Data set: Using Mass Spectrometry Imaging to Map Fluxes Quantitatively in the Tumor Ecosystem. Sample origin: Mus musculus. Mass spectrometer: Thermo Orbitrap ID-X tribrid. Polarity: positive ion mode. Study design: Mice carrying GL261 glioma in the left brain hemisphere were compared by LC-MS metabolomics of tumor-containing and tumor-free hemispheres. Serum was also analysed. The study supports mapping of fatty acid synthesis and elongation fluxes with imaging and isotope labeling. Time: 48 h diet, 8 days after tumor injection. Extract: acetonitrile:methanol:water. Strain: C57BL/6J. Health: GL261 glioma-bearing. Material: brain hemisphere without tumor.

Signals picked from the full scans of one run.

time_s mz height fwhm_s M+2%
834 432.847 5.6e3 14 -
834 95.060 5.5e3 20 -
834 478.819 5.4e3 8 -
834 492.785 5.3e3 8 -
834 188.070 5.2e3 30 -
834 144.066 5.2e3 30 -
834 113.071 5.2e3 14 -
834 318.858 4.7e3 12 -
834 118.065 4.7e3 34 -
834 314.886 4.6e3 18 -
834 132.102 4.4e3 18 -
834 111.055 4.4e3 16 -
834 152.071 4.4e3 65 -
834 318.870 4.4e3 10 -
834 334.831 4.3e3 10 -
834 470.803 4.2e3 12 -
834 74.060 4.0e3 20 -
834 136.076 3.8e3 48 -
836 454.829 8.0e3 16 -
836 202.924 4.2e3 12 -
836 115.087 3.8e3 22 -
836 566.855 3.1e3 24 -
838 74.096 5.7e4 44 -
838 98.983 7.1e3 28 -
838 456.837 5.9e3 18 -
838 220.932 5.4e3 6 -
838 292.904 4.4e3 20 -
838 612.782 3.2e3 38 -
838 137.046 2.9e3 71 -
838 612.795 2.9e3 42 -
838 764.802 2.8e3 20 -
838 590.814 2.6e3 26 -
838 786.782 2.5e3 20 -
838 139.050 2.5e3 55 -
838 336.868 2.3e3 12 -
840 141.051 9.3e3 26 -
840 277.972 7.3e3 18 -
840 72.081 5.8e3 10 -
840 143.039 2.6e3 30 -
842 131.118 8.8e3 14 -
842 103.956 6.0e3 8 -
842 80.049 5.2e3 8 -
842 234.077 3.7e3 81 -
842 111.055 3.7e3 16 -
842 152.082 3.6e3 12 -
842 132.102 3.6e3 12 -
842 170.117 3.3e3 12 -
842 97.991 3.1e3 32 -
842 100.112 2.7e3 75 -
842 152.057 2.6e3 14 -
842 427.378 2.5e3 144 -
844 193.998 4.9e4 32 -
844 179.061 1.1e4 14 -
844 128.953 9.0e3 18 -
844 120.024 5.5e3 36 -
844 102.055 4.9e3 42 -
844 99.055 4.3e3 8 -
844 124.039 4.1e3 20 -
844 130.086 4.0e3 10 -
844 134.012 3.6e3 20 -
844 151.061 2.8e3 16 -
844 97.076 2.7e3 44 -
844 90.055 2.6e3 10 -
844 640.785 2.6e3 12 -
846 100.076 7.0e3 12 -
846 100.024 4.5e3 14 -
846 116.002 4.4e3 14 -
846 126.055 3.6e3 38 -
846 130.966 3.5e3 12 -
846 125.107 2.7e3 65 -
848 105.055 3.4e3 67 -
848 638.809 2.5e3 18 -
850 212.092 4.8e4 30 -
850 352.928 1.7e4 16 -
850 220.932 6.2e3 22 -
850 242.913 2.4e3 38 -
850 500.830 2.4e3 34 -
852 121.086 8.8e3 18 -
852 213.073 7.3e3 67 -
852 80.049 5.4e3 22 -
852 86.060 5.4e3 26 -
852 123.040 5.1e3 22 -
852 96.044 4.8e3 30 -
852 115.087 4.2e3 20 -
852 147.113 3.6e3 32 -
852 114.055 3.3e3 63 -
854 100.076 7.0e3 8 -
854 202.924 6.5e3 28 -
854 596.821 6.2e3 120 -
854 164.067 4.5e3 38 -
854 113.071 4.1e3 18 -
854 123.100 4.0e3 12 -
854 84.044 4.0e3 16 -
854 86.096 3.3e3 22 -
854 182.077 3.0e3 50 -
854 91.054 2.9e3 34 -
854 112.076 2.9e3 22 -
854 105.045 2.9e3 18 -
854 156.102 2.4e3 45 -
856 277.977 8.1e4 129 -
856 128.954 8.2e3 18 -
856 131.118 7.5e3 10 -
856 103.956 7.2e3 22 -
856 83.060 6.2e3 14 -
856 103.075 5.5e3 26 -
856 89.060 5.1e3 10 -
856 163.133 4.9e3 34 -
856 352.925 4.8e3 50 -
856 139.018 4.6e3 24 -
856 111.080 2.6e3 120 -
856 138.055 2.3e3 60 -
858 177.975 1.2e4 42 -
858 190.107 9.3e3 52 -
858 161.050 8.8e3 38 -
858 116.002 5.2e3 28 -
858 72.081 5.2e3 32 -
858 132.102 5.0e3 26 -
858 195.123 4.8e3 67 -
858 102.055 4.1e3 26 -
858 99.055 4.0e3 18 -
858 100.039 3.6e3 20 -
858 151.097 3.6e3 24 -
858 137.050 3.3e3 36 -
858 198.001 3.1e3 32 -
858 196.133 2.4e3 85 -
860 173.478 1.1e4 63 -
860 112.051 9.1e3 69 -
860 299.959 6.5e3 123 -
860 95.060 4.8e3 18 -
860 100.024 4.7e3 24 -
860 123.080 4.5e3 10 -
860 173.081 4.0e3 36 -
860 281.948 3.7e3 91 -
860 118.086 2.8e3 75 -
860 302.884 2.7e3 49 -
860 95.085 2.3e3 30 -
862 352.928 1.8e4 14 -
862 88.076 6.9e3 10 -
862 109.076 3.2e3 20 -
862 516.832 2.3e3 28 -
864 277.972 7.5e3 29 -
864 89.060 5.2e3 12 -
864 258.978 2.3e3 71 -
864 259.962 2.3e3 18 -
866 87.044 1.2e4 101 -
866 141.051 9.3e3 20 -
866 199.180 5.1e3 32 -
866 111.055 4.0e3 20 -
866 143.040 3.9e3 40 -
866 152.071 3.7e3 10 -
866 435.930 3.2e3 75 -
866 98.060 3.1e3 49 -
866 195.088 2.3e3 34 -
868 100.076 7.2e3 14 -
868 123.040 5.8e3 37 -
868 170.117 5.2e3 12 -
868 164.067 5.0e3 10 -
868 125.071 4.9e3 47 -
868 96.044 4.0e3 16 -
868 139.123 3.8e3 10 -
868 130.086 3.5e3 26 -
868 138.034 2.7e3 47 -
868 69.033 2.6e3 41 -
868 462.845 2.6e3 63 -
870 103.956 7.7e3 12 -
870 202.924 6.1e3 10 -
870 83.060 5.3e3 20 -
870 100.039 2.9e3 41 -
872 161.050 7.4e3 29 -
872 317.015 4.9e3 117 -
872 84.044 4.4e3 22 -
872 144.065 4.0e3 16 -
874 398.875 1.8e4 124 -
874 121.965 9.4e3 126 -
874 120.024 6.7e3 33 -
874 145.985 5.2e3 18 -
874 111.055 5.1e3 18 -
874 164.067 4.0e3 22 -
874 99.055 3.8e3 18 -
874 110.060 3.4e3 32 -
874 118.065 3.3e3 37 -
874 123.100 3.0e3 22 -
874 112.076 2.7e3 59 -
876 130.159 1.1e4 10 -
876 116.071 6.1e3 54 -
876 123.080 4.7e3 26 -
876 151.097 4.4e3 31 -
876 152.071 3.7e3 53 -
876 130.050 3.3e3 63 -
876 130.086 3.2e3 35 -
878 130.967 7.3e3 41 -
878 128.954 6.8e3 18 -
878 191.091 6.8e3 61 -
878 126.055 6.0e3 32 -
878 86.060 5.9e3 28 -
878 157.028 5.8e3 16 -
878 95.060 5.6e3 18 -
878 159.113 5.1e3 37 -
878 97.991 5.0e3 31 -
878 111.092 4.9e3 28 -
878 170.118 4.4e3 26 -
878 132.965 4.2e3 28 -
878 116.143 3.2e3 31 -
878 127.087 3.1e3 79 -
878 126.091 3.1e3 12 -
878 154.086 3.0e3 73 -
878 138.066 2.9e3 57 -
878 141.066 2.8e3 35 -
878 104.037 2.8e3 16 -
878 252.109 2.3e3 10 -
880 74.096 6.9e4 34 -
880 79.042 1.2e4 65 -
880 96.044 4.6e3 29 -
880 163.133 3.9e3 26 -
880 154.123 2.7e3 31 -
880 154.061 2.4e3 61 -
880 322.186 2.4e3 33 -
882 80.049 7.7e3 20 -
882 102.055 4.2e3 39 -
882 113.107 4.2e3 14 -
882 105.044 2.7e3 18 -
882 132.065 2.5e3 20 -
883 270.148 9.8e3 75 -
883 91.029 9.0e3 37 -
883 126.055 4.8e3 28 -
883 143.040 4.7e3 22 -
883 116.002 4.7e3 16 -
883 206.154 3.6e3 64 -
883 259.975 2.9e3 73 -
883 770.778 2.5e3 37 -
883 180.102 2.3e3 20 -
885 146.980 6.4e4 10 -
885 146.979 9.3e3 53 -
885 121.086 9.2e3 24 -
885 103.956 8.7e3 26 -
885 726.845 8.6e3 112 -
885 83.060 5.9e3 24 -
885 116.071 5.3e3 28 -
885 173.081 5.0e3 33 -
885 74.060 3.5e3 22 -
885 86.096 2.9e3 22 -
885 377.936 2.6e3 73 -
885 139.095 2.5e3 41 -
885 75.055 2.4e3 35 -
885 638.777 2.3e3 49 -
887 550.881 2.8e4 120 -
887 89.060 5.7e3 28 -
887 139.123 5.5e3 53 -
887 139.018 4.9e3 33 -
887 100.024 4.2e3 20 -
887 154.123 3.6e3 28 -
887 152.082 3.4e3 73 -
887 114.055 3.3e3 43 -
887 84.081 2.9e3 39 -
887 127.087 2.5e3 12 -
889 121.966 5.3e4 106 -
889 88.076 6.3e3 28 -
889 72.081 5.0e3 26 -
889 145.986 5.0e3 47 -
889 105.954 4.2e3 28 -
889 99.055 3.9e3 16 -
891 130.159 1.1e4 20 -
891 114.091 7.5e3 18 -
891 80.049 6.5e3 10 -
891 84.044 5.2e3 35 -
891 171.149 3.6e3 45 -
891 142.086 3.4e3 18 -
891 124.076 2.6e3 146 -
893 122.096 6.4e4 73 -
893 158.154 7.6e3 73 -
893 111.092 3.0e3 30 -
895 113.071 5.0e3 39 -
895 74.060 3.8e3 12 -
895 198.001 3.4e3 45 -
897 74.096 6.8e4 28 -
897 86.060 6.4e3 22 -
897 97.076 2.7e3 14 -
899 121.966 5.0e4 26 -
899 393.920 9.6e3 118 -
899 141.051 9.2e3 20 -
899 131.118 9.0e3 31 -
899 132.102 6.0e3 69 -
899 89.060 5.5e3 16 -
899 103.075 5.5e3 8 -
899 80.049 5.4e3 18 -
899 128.953 5.3e3 10 -
899 257.948 4.7e3 69 -
899 96.044 4.5e3 16 -
899 199.180 4.3e3 63 -
899 139.018 4.0e3 8 -
899 113.107 3.8e3 37 -
899 203.139 3.3e3 35 -
901 122.096 7.2e4 16 -
901 376.893 2.3e4 123 -
901 120.024 5.2e3 10 -
901 86.096 3.9e3 18 -
901 794.754 3.6e3 26 -
901 728.822 3.3e3 59 -
901 253.977 2.5e3 105 -
901 258.978 2.3e3 30 -
903 212.092 4.9e4 71 -
903 572.863 1.9e4 122 -
903 574.839 1.0e4 116 -
903 396.887 8.2e3 120 -
903 239.967 7.9e3 129 -
903 277.972 7.7e3 49 -
903 220.932 5.7e3 26 -
903 164.067 5.1e3 26 -
903 235.963 3.1e3 121 -
903 102.091 2.4e3 59 -
905 131.118 8.9e3 36 -
905 213.073 4.4e3 36 -
905 99.055 3.8e3 8 -
905 130.050 3.7e3 16 -
905 278.980 3.2e3 123 -
905 206.154 3.2e3 28 -
905 792.760 3.0e3 61 -
907 202.924 5.4e3 24 -
907 103.075 4.4e3 8 -
907 100.024 4.3e3 26 -
907 72.081 3.8e3 8 -
907 143.040 3.5e3 12 -
909 179.061 1.6e4 104 -
909 114.091 6.8e3 16 -
909 159.061 6.2e3 105 -
909 83.060 5.1e3 10 -
909 134.012 4.5e3 65 -
909 139.018 3.7e3 8 -
909 97.991 3.2e3 12 -
909 200.957 2.5e3 99 -
911 69.033 2.3e3 14 -
913 121.086 8.9e3 39 -
913 157.029 6.4e3 37 -
913 123.040 5.2e3 49 -
913 123.080 4.2e3 26 -
913 170.118 3.6e3 20 -
913 128.071 3.6e3 41 -
913 86.096 3.3e3 34 -
915 130.159 1.1e4 36 -
915 141.051 1.0e4 20 -
915 81.045 8.9e3 10 -
915 120.024 7.9e3 14 -
915 112.051 7.6e3 12 -
915 158.154 7.3e3 39 -
915 86.060 6.4e3 14 -
915 151.097 3.7e3 26 -
915 173.081 3.3e3 16 -
915 96.044 3.3e3 8 -
915 594.832 2.6e3 114 -
915 176.961 2.5e3 33 -
917 88.076 7.1e3 20 -
917 113.071 3.7e3 12 -
917 159.113 3.3e3 30 -
919 134.012 4.2e3 20 -
919 139.018 3.9e3 18 -
919 188.070 3.6e3 16 -
921 103.075 4.9e3 28 -
921 84.044 4.6e3 14 -
921 96.044 3.7e3 10 -
923 161.050 7.8e3 32 -
923 116.071 4.7e3 24 -
923 125.071 4.1e3 38 -
923 102.055 4.0e3 12 -
923 204.089 2.4e3 36 -
925 87.044 1.0e4 12 -
925 81.045 8.3e3 8 -
925 173.476 7.5e3 18 -
925 89.060 7.1e3 36 -
925 728.808 4.2e3 93 -
925 170.117 3.8e3 20 -
925 115.087 3.2e3 14 -
927 120.024 7.2e3 20 -
927 130.050 4.1e3 30 -
927 612.811 2.7e3 73 -
927 112.076 2.6e3 8 -
927 612.824 2.5e3 45 -
927 566.846 2.4e3 97 -
927 218.940 2.3e3 45 -
929 177.974 1.0e4 16 -
929 116.002 5.4e3 32 -
929 80.049 5.4e3 10 -
929 280.121 4.9e3 38 -
933 157.028 6.7e3 8 -
933 74.060 3.3e3 30 -
935 98.984 3.3e4 129 -
935 112.051 7.9e3 16 -
935 103.956 7.8e3 34 -
935 161.050 7.4e3 12 -
935 91.029 6.8e3 26 -
935 86.060 6.6e3 12 -
935 123.100 5.9e3 41 -
935 139.123 5.2e3 18 -
935 173.081 4.6e3 28 -
935 139.018 4.3e3 8 -
935 95.060 4.3e3 16 -
935 588.838 2.7e3 18 -
935 454.829 2.5e3 14 -
935 278.906 2.3e3 118 -
937 193.998 5.0e4 102 -
937 552.845 1.6e4 116 -
